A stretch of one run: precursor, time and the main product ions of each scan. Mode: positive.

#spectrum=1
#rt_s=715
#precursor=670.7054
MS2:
(117.096 m/z, 36)
(133.091 m/z, 34)
(226.957 m/z, 32)
(417.269 m/z, 55)
(424.280 m/z, 39)
(482.322 m/z, 32)
(497.325 m/z, 37)
(519.337 m/z, 35)
(584.392 m/z, 36)
(591.394 m/z, 36)
(656.443 m/z, 34)
(666.957 m/z, 35)
(667.202 m/z, 170)
(667.451 m/z, 171)
(667.704 m/z, 92)
(667.791 m/z, 36)
(668.448 m/z, 35)
(670.702 m/z, 999)

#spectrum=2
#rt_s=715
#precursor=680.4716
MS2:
(89.066 m/z, 262)
(117.096 m/z, 288)
(409.273 m/z, 290)
(467.305 m/z, 271)
(475.310 m/z, 266)
(490.313 m/z, 259)
(496.335 m/z, 294)
(554.373 m/z, 305)
(613.405 m/z, 258)
(676.968 m/z, 307)
(677.223 m/z, 411)
(677.414 m/z, 999)
(677.468 m/z, 672)
(677.718 m/z, 349)
(677.960 m/z, 443)
(678.211 m/z, 634)
(678.446 m/z, 645)
(680.470 m/z, 635)

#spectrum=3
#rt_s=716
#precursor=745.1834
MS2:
(380.250 m/z, 41)
(389.256 m/z, 40)
(409.270 m/z, 62)
(438.292 m/z, 87)
(438.794 m/z, 53)
(447.296 m/z, 53)
(467.312 m/z, 75)
(496.333 m/z, 61)
(496.836 m/z, 43)
(505.335 m/z, 45)
(525.354 m/z, 51)
(525.856 m/z, 43)
(554.375 m/z, 45)
(563.379 m/z, 50)
(621.420 m/z, 46)
(679.462 m/z, 50)
(737.505 m/z, 57)
(745.184 m/z, 999)

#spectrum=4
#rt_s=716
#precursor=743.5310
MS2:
(117.095 m/z, 586)
(175.137 m/z, 460)
(380.249 m/z, 541)
(389.253 m/z, 658)
(409.271 m/z, 780)
(438.291 m/z, 999)
(447.296 m/z, 735)
(467.312 m/z, 815)
(496.334 m/z, 691)
(505.338 m/z, 642)
(525.356 m/z, 678)
(554.375 m/z, 631)
(563.378 m/z, 459)
(621.421 m/z, 520)
(679.461 m/z, 659)
(737.503 m/z, 620)
(740.249 m/z, 430)
(740.503 m/z, 749)

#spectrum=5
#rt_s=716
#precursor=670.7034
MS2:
(115.079 m/z, 33)
(133.091 m/z, 42)
(157.126 m/z, 39)
(226.955 m/z, 38)
(371.242 m/z, 36)
(410.261 m/z, 47)
(453.298 m/z, 33)
(496.334 m/z, 36)
(497.326 m/z, 34)
(511.336 m/z, 34)
(533.348 m/z, 35)
(540.360 m/z, 45)
(591.392 m/z, 43)
(620.413 m/z, 34)
(667.203 m/z, 93)
(667.450 m/z, 99)
(667.702 m/z, 52)
(670.704 m/z, 999)

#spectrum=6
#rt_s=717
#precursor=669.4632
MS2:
(133.090 m/z, 74)
(157.127 m/z, 60)
(158.968 m/z, 66)
(226.956 m/z, 239)
(389.262 m/z, 68)
(446.292 m/z, 75)
(467.314 m/z, 88)
(468.303 m/z, 65)
(475.314 m/z, 70)
(665.961 m/z, 681)
(666.209 m/z, 999)
(666.462 m/z, 934)
(666.712 m/z, 361)
(666.955 m/z, 346)
(667.119 m/z, 88)
(667.204 m/z, 248)
(667.445 m/z, 260)
(667.704 m/z, 90)

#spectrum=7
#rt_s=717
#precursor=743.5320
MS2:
(117.096 m/z, 584)
(175.138 m/z, 585)
(380.250 m/z, 599)
(389.255 m/z, 485)
(409.270 m/z, 786)
(438.291 m/z, 784)
(438.793 m/z, 425)
(447.295 m/z, 789)
(467.311 m/z, 999)
(496.334 m/z, 810)
(505.338 m/z, 665)
(525.355 m/z, 554)
(554.373 m/z, 515)
(563.379 m/z, 553)
(621.420 m/z, 657)
(679.463 m/z, 778)
(737.506 m/z, 783)
(740.506 m/z, 739)

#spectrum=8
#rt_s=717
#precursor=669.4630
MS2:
(158.969 m/z, 116)
(226.956 m/z, 221)
(468.306 m/z, 77)
(475.310 m/z, 132)
(526.350 m/z, 98)
(547.362 m/z, 74)
(563.361 m/z, 75)
(665.959 m/z, 604)
(666.209 m/z, 916)
(666.461 m/z, 999)
(666.710 m/z, 633)
(666.959 m/z, 348)
(667.102 m/z, 85)
(667.203 m/z, 360)
(667.458 m/z, 287)
(667.701 m/z, 111)
(667.802 m/z, 90)
(667.945 m/z, 75)

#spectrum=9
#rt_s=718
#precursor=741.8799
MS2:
(380.249 m/z, 666)
(389.254 m/z, 587)
(409.271 m/z, 788)
(438.291 m/z, 999)
(438.792 m/z, 447)
(447.296 m/z, 627)
(467.312 m/z, 914)
(467.812 m/z, 541)
(496.332 m/z, 854)
(505.338 m/z, 699)
(525.355 m/z, 774)
(525.855 m/z, 448)
(554.377 m/z, 529)
(563.381 m/z, 454)
(621.422 m/z, 569)
(679.464 m/z, 671)
(737.508 m/z, 655)
(740.249 m/z, 487)

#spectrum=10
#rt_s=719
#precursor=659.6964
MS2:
(117.095 m/z, 42)
(226.953 m/z, 48)
(409.270 m/z, 44)
(438.296 m/z, 57)
(447.297 m/z, 40)
(453.300 m/z, 37)
(453.800 m/z, 48)
(467.314 m/z, 48)
(468.309 m/z, 46)
(475.307 m/z, 58)
(496.328 m/z, 44)
(511.340 m/z, 42)
(554.372 m/z, 43)
(656.196 m/z, 154)
(656.447 m/z, 107)
(656.697 m/z, 99)
(657.441 m/z, 38)
(659.698 m/z, 999)

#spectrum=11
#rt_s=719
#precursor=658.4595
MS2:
(226.954 m/z, 173)
(438.286 m/z, 254)
(446.287 m/z, 176)
(447.295 m/z, 253)
(460.305 m/z, 180)
(467.317 m/z, 229)
(475.311 m/z, 180)
(482.312 m/z, 274)
(525.356 m/z, 330)
(540.359 m/z, 250)
(555.366 m/z, 225)
(569.384 m/z, 297)
(651.433 m/z, 173)
(655.942 m/z, 868)
(656.194 m/z, 999)
(656.443 m/z, 875)
(656.693 m/z, 439)
(656.944 m/z, 336)

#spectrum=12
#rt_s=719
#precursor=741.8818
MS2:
(117.096 m/z, 498)
(175.137 m/z, 499)
(380.249 m/z, 693)
(389.254 m/z, 616)
(409.271 m/z, 877)
(438.292 m/z, 912)
(438.794 m/z, 497)
(447.297 m/z, 800)
(467.313 m/z, 926)
(467.816 m/z, 523)
(496.335 m/z, 999)
(505.339 m/z, 582)
(525.355 m/z, 735)
(554.376 m/z, 592)
(563.378 m/z, 584)
(621.423 m/z, 464)
(679.464 m/z, 675)
(737.506 m/z, 695)

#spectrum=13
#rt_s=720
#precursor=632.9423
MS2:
(90.982 m/z, 200)
(117.094 m/z, 141)
(158.968 m/z, 603)
(226.954 m/z, 999)
(380.252 m/z, 163)
(389.255 m/z, 250)
(409.272 m/z, 327)
(438.289 m/z, 294)
(467.312 m/z, 198)
(496.343 m/z, 202)
(505.335 m/z, 121)
(525.351 m/z, 213)
(548.368 m/z, 121)
(554.369 m/z, 132)
(583.381 m/z, 136)
(584.393 m/z, 185)
(621.437 m/z, 157)
(631.410 m/z, 473)

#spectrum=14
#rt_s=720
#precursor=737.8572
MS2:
(117.095 m/z, 923)
(175.137 m/z, 495)
(380.249 m/z, 454)
(389.254 m/z, 644)
(409.270 m/z, 849)
(438.289 m/z, 733)
(438.796 m/z, 365)
(447.295 m/z, 830)
(467.314 m/z, 999)
(467.815 m/z, 345)
(496.335 m/z, 647)
(505.338 m/z, 742)
(525.359 m/z, 685)
(554.377 m/z, 461)
(563.378 m/z, 609)
(612.416 m/z, 426)
(621.420 m/z, 437)
(679.462 m/z, 699)

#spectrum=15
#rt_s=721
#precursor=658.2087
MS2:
(175.138 m/z, 242)
(380.754 m/z, 201)
(395.255 m/z, 266)
(409.774 m/z, 224)
(446.290 m/z, 289)
(453.299 m/z, 201)
(467.306 m/z, 321)
(511.338 m/z, 293)
(518.351 m/z, 215)
(525.355 m/z, 259)
(526.350 m/z, 214)
(540.358 m/z, 263)
(555.369 m/z, 236)
(562.376 m/z, 209)
(655.943 m/z, 641)
(656.194 m/z, 999)
(656.442 m/z, 851)
(656.694 m/z, 293)

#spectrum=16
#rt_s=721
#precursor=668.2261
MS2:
(158.970 m/z, 102)
(175.137 m/z, 84)
(226.955 m/z, 269)
(389.246 m/z, 107)
(409.273 m/z, 108)
(409.769 m/z, 93)
(438.290 m/z, 118)
(467.310 m/z, 119)
(496.331 m/z, 102)
(505.329 m/z, 101)
(525.350 m/z, 125)
(554.375 m/z, 145)
(583.393 m/z, 90)
(648.688 m/z, 105)
(665.958 m/z, 651)
(666.211 m/z, 999)
(666.462 m/z, 713)
(666.710 m/z, 482)

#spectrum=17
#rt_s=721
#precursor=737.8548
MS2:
(117.095 m/z, 792)
(175.138 m/z, 768)
(186.129 m/z, 390)
(233.179 m/z, 505)
(380.248 m/z, 695)
(389.252 m/z, 720)
(409.271 m/z, 789)
(438.291 m/z, 992)
(447.297 m/z, 999)
(467.313 m/z, 902)
(496.334 m/z, 719)
(496.835 m/z, 418)
(505.337 m/z, 899)
(525.354 m/z, 519)
(554.375 m/z, 505)
(563.379 m/z, 865)
(621.422 m/z, 729)
(679.462 m/z, 844)

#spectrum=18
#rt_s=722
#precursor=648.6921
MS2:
(117.096 m/z, 63)
(389.261 m/z, 42)
(417.269 m/z, 48)
(438.288 m/z, 46)
(447.294 m/z, 43)
(460.302 m/z, 53)
(467.310 m/z, 56)
(505.340 m/z, 53)
(533.357 m/z, 40)
(605.400 m/z, 43)
(645.190 m/z, 200)
(645.439 m/z, 203)
(645.688 m/z, 123)
(645.929 m/z, 54)
(646.195 m/z, 72)
(646.433 m/z, 90)
(646.942 m/z, 42)
(648.691 m/z, 999)

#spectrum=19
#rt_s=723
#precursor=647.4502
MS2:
(226.956 m/z, 116)
(402.268 m/z, 155)
(409.266 m/z, 116)
(438.280 m/z, 149)
(447.297 m/z, 121)
(453.296 m/z, 178)
(467.311 m/z, 160)
(490.327 m/z, 130)
(496.330 m/z, 188)
(518.349 m/z, 126)
(525.356 m/z, 141)
(554.881 m/z, 123)
(634.181 m/z, 136)
(644.934 m/z, 666)
(645.181 m/z, 999)
(645.435 m/z, 891)
(645.688 m/z, 456)
(645.947 m/z, 252)

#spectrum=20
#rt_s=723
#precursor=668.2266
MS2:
(117.096 m/z, 99)
(158.969 m/z, 102)
(226.954 m/z, 248)
(380.245 m/z, 88)
(389.249 m/z, 93)
(409.273 m/z, 140)
(438.285 m/z, 140)
(447.295 m/z, 91)
(467.312 m/z, 151)
(496.331 m/z, 104)
(525.356 m/z, 116)
(525.855 m/z, 101)
(554.378 m/z, 88)
(583.399 m/z, 95)
(665.961 m/z, 577)
(666.211 m/z, 999)
(666.462 m/z, 947)
(666.708 m/z, 453)

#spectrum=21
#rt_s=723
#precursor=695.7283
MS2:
(117.095 m/z, 76)
(226.955 m/z, 95)
(438.290 m/z, 88)
(439.289 m/z, 58)
(467.316 m/z, 72)
(554.368 m/z, 60)
(680.475 m/z, 60)
(681.458 m/z, 200)
(681.710 m/z, 198)
(681.963 m/z, 95)
(692.225 m/z, 113)
(692.465 m/z, 620)
(692.716 m/z, 999)
(692.966 m/z, 625)
(693.217 m/z, 456)
(693.469 m/z, 210)
(693.716 m/z, 77)
(695.728 m/z, 579)

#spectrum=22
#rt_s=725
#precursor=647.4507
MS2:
(117.096 m/z, 336)
(371.244 m/z, 305)
(375.241 m/z, 211)
(438.297 m/z, 240)
(453.798 m/z, 265)
(482.317 m/z, 250)
(490.317 m/z, 242)
(496.340 m/z, 222)
(496.834 m/z, 226)
(525.355 m/z, 346)
(540.361 m/z, 239)
(576.393 m/z, 287)
(583.907 m/z, 240)
(644.936 m/z, 874)
(645.187 m/z, 999)
(645.438 m/z, 884)
(645.689 m/z, 355)
(645.936 m/z, 273)

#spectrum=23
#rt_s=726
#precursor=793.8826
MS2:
(117.096 m/z, 62)
(157.127 m/z, 37)
(175.136 m/z, 41)
(409.270 m/z, 36)
(424.275 m/z, 40)
(438.292 m/z, 37)
(447.291 m/z, 37)
(453.296 m/z, 44)
(467.313 m/z, 64)
(482.319 m/z, 59)
(511.334 m/z, 60)
(511.836 m/z, 42)
(525.353 m/z, 46)
(540.357 m/z, 48)
(744.848 m/z, 91)
(745.180 m/z, 124)
(745.520 m/z, 52)
(793.880 m/z, 999)

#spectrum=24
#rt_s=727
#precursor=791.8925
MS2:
(117.096 m/z, 640)
(157.127 m/z, 742)
(175.136 m/z, 842)
(366.234 m/z, 491)
(409.270 m/z, 616)
(424.272 m/z, 507)
(438.290 m/z, 508)
(447.288 m/z, 679)
(453.294 m/z, 611)
(467.312 m/z, 574)
(482.313 m/z, 559)
(511.340 m/z, 576)
(525.353 m/z, 503)
(679.462 m/z, 533)
(744.846 m/z, 897)
(745.182 m/z, 999)
(745.513 m/z, 553)
(745.852 m/z, 495)

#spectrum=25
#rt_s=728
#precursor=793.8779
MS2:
(99.085 m/z, 42)
(117.095 m/z, 44)
(175.137 m/z, 35)
(409.270 m/z, 41)
(409.768 m/z, 35)
(419.264 m/z, 36)
(424.273 m/z, 39)
(447.296 m/z, 40)
(453.296 m/z, 46)
(467.310 m/z, 53)
(482.316 m/z, 68)
(496.334 m/z, 46)
(511.339 m/z, 42)
(540.357 m/z, 38)
(744.846 m/z, 75)
(745.183 m/z, 89)
(745.516 m/z, 49)
(793.880 m/z, 999)

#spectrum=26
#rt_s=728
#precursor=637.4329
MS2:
(226.954 m/z, 148)
(380.250 m/z, 96)
(409.269 m/z, 120)
(429.288 m/z, 70)
(467.316 m/z, 78)
(496.334 m/z, 131)
(496.826 m/z, 75)
(525.354 m/z, 85)
(525.846 m/z, 61)
(554.373 m/z, 86)
(554.878 m/z, 65)
(583.885 m/z, 63)
(633.927 m/z, 226)
(634.177 m/z, 288)
(634.428 m/z, 286)
(634.681 m/z, 176)
(634.931 m/z, 82)
(637.434 m/z, 999)

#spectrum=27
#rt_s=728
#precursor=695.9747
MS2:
(117.094 m/z, 145)
(380.247 m/z, 120)
(438.291 m/z, 120)
(447.293 m/z, 121)
(497.327 m/z, 169)
(525.354 m/z, 121)
(526.344 m/z, 148)
(554.375 m/z, 121)
(555.375 m/z, 129)
(681.464 m/z, 184)
(681.710 m/z, 172)
(681.963 m/z, 174)
(692.467 m/z, 508)
(692.720 m/z, 615)
(692.967 m/z, 735)
(693.220 m/z, 344)
(693.463 m/z, 233)
(695.974 m/z, 999)

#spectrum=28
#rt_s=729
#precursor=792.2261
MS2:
(115.080 m/z, 578)
(117.094 m/z, 940)
(157.126 m/z, 681)
(175.136 m/z, 875)
(389.255 m/z, 639)
(409.269 m/z, 999)
(424.274 m/z, 733)
(453.292 m/z, 597)
(467.310 m/z, 630)
(496.330 m/z, 674)
(511.337 m/z, 619)
(525.348 m/z, 780)
(563.377 m/z, 623)
(679.458 m/z, 606)
(744.846 m/z, 668)
(745.178 m/z, 647)
(745.519 m/z, 614)
(767.508 m/z, 626)

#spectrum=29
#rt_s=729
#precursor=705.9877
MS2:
(99.084 m/z, 240)
(117.094 m/z, 317)
(186.129 m/z, 298)
(226.956 m/z, 447)
(409.267 m/z, 385)
(438.287 m/z, 286)
(447.292 m/z, 278)
(562.367 m/z, 245)
(670.704 m/z, 360)
(702.493 m/z, 387)
(702.731 m/z, 737)
(702.979 m/z, 622)
(703.231 m/z, 663)
(703.481 m/z, 776)
(703.720 m/z, 999)
(703.966 m/z, 496)
(704.222 m/z, 485)
(704.467 m/z, 399)

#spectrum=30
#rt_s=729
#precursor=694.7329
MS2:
(389.250 m/z, 157)
(409.268 m/z, 196)
(409.768 m/z, 122)
(438.286 m/z, 239)
(447.289 m/z, 130)
(496.331 m/z, 206)
(555.356 m/z, 125)
(621.418 m/z, 136)
(679.464 m/z, 122)
(681.456 m/z, 200)
(691.475 m/z, 394)
(691.725 m/z, 560)
(691.976 m/z, 412)
(692.221 m/z, 271)
(692.462 m/z, 999)
(692.714 m/z, 844)
(692.971 m/z, 724)
(693.215 m/z, 504)

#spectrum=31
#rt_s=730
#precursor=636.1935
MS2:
(158.970 m/z, 205)
(175.140 m/z, 183)
(226.952 m/z, 245)
(380.754 m/z, 182)
(438.295 m/z, 185)
(447.293 m/z, 200)
(448.306 m/z, 166)
(467.309 m/z, 356)
(467.816 m/z, 176)
(496.334 m/z, 261)
(525.351 m/z, 217)
(554.373 m/z, 167)
(563.370 m/z, 174)
(633.432 m/z, 197)
(633.926 m/z, 363)
(634.175 m/z, 999)
(634.434 m/z, 450)
(634.678 m/z, 359)

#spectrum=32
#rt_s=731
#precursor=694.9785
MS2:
(117.095 m/z, 322)
(447.295 m/z, 246)
(467.304 m/z, 153)
(496.333 m/z, 211)
(526.331 m/z, 155)
(679.471 m/z, 182)
(681.462 m/z, 254)
(681.712 m/z, 234)
(691.479 m/z, 400)
(691.722 m/z, 298)
(691.978 m/z, 359)
(692.228 m/z, 310)
(692.462 m/z, 519)
(692.717 m/z, 999)
(692.961 m/z, 549)
(693.213 m/z, 358)
(693.459 m/z, 198)
(694.977 m/z, 275)

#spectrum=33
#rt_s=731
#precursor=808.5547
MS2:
(99.086 m/z, 33)
(117.096 m/z, 38)
(215.147 m/z, 34)
(389.251 m/z, 44)
(409.269 m/z, 46)
(417.265 m/z, 34)
(446.291 m/z, 61)
(447.293 m/z, 36)
(467.310 m/z, 40)
(504.326 m/z, 47)
(505.337 m/z, 37)
(533.350 m/z, 42)
(562.370 m/z, 38)
(591.889 m/z, 37)
(612.413 m/z, 35)
(621.420 m/z, 35)
(795.543 m/z, 36)
(808.553 m/z, 999)

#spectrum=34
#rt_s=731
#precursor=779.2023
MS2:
(99.085 m/z, 40)
(117.095 m/z, 59)
(380.249 m/z, 53)
(409.268 m/z, 41)
(409.773 m/z, 39)
(431.282 m/z, 52)
(433.277 m/z, 44)
(438.292 m/z, 90)
(447.293 m/z, 38)
(467.314 m/z, 53)
(489.322 m/z, 56)
(496.331 m/z, 41)
(505.334 m/z, 39)
(518.345 m/z, 73)
(759.527 m/z, 73)
(759.861 m/z, 80)
(776.773 m/z, 41)
(779.204 m/z, 999)

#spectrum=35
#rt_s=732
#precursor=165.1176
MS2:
(66.038 m/z, 96)
(83.064 m/z, 55)
(107.065 m/z, 999)
(108.067 m/z, 67)
(120.085 m/z, 71)
(124.091 m/z, 811)
(125.088 m/z, 57)
(148.090 m/z, 169)

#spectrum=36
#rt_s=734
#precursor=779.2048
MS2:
(117.095 m/z, 71)
(157.129 m/z, 64)
(186.129 m/z, 101)
(247.832 m/z, 59)
(373.243 m/z, 59)
(409.272 m/z, 70)
(431.285 m/z, 56)
(447.294 m/z, 58)
(467.812 m/z, 82)
(489.827 m/z, 56)
(505.342 m/z, 66)
(547.879 m/z, 71)
(607.405 m/z, 60)
(759.528 m/z, 81)
(759.860 m/z, 139)
(760.187 m/z, 121)
(776.506 m/z, 61)
(779.208 m/z, 999)

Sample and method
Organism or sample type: Mus musculus
Mass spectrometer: impact
Preparation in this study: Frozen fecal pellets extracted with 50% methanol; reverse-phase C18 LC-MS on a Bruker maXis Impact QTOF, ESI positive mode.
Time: day 14 post-infection
Method: LC-MS C18 positive ESI, maXis Impact
Extract: 50% methanol
Health: Chagas disease (infected)
Treatment: Trypanosoma cruzi infection (CL+Luc)
Infection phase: post
Material: feces
Latitude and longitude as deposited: 32.84 N, 117.26 W
Keywords: Chagas, fecal, Trypanosoma cruzi
